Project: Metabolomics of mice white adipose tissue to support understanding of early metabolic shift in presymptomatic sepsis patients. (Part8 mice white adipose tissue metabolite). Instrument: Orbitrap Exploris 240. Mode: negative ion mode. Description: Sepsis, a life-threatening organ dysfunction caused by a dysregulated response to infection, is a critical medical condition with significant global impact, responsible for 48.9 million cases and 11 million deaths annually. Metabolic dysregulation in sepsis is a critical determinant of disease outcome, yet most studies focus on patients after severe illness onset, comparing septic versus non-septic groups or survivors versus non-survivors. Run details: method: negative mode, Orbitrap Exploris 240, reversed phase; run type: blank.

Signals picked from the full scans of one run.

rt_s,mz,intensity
72,124.891,1.7e5
72,168.887,1.6e5
72,171.866,1.4e5
72,142.876,1.3e5
72,106.944,1.2e5
72,204.864,1.2e5
72,214.880,5.7e5
72,241.899,4.4e5
72,224.909,2.9e5
72,187.861,2.6e5
72,186.898,2.2e5
72,189.858,1.8e5
72,216.877,1.5e5
72,180.919,1.5e5
72,197.890,1.3e5
74,151.077,4.3e5
74,205.014,3.7e5
74,204.018,2.5e5
74,105.017,1.3e5
74,229.882,1.3e5
74,112.986,7.3e5
74,185.875,2.3e5
74,195.903,1.2e5
77,100.934,2.2e5
78,129.936,2.1e5
79,135.902,1.8e6
80,238.875,1.2e5
82,145.931,1.7e6
82,215.905,2.0e5
82,217.902,1.2e5
83,178.978,1.3e6
83,132.868,9.6e5
83,134.865,8.8e5
83,112.986,8.2e5
83,215.160,7.6e5
83,68.996,5.0e5
83,155.874,4.5e5
83,152.120,3.9e5
83,102.949,3.4e5
83,136.863,3.2e5
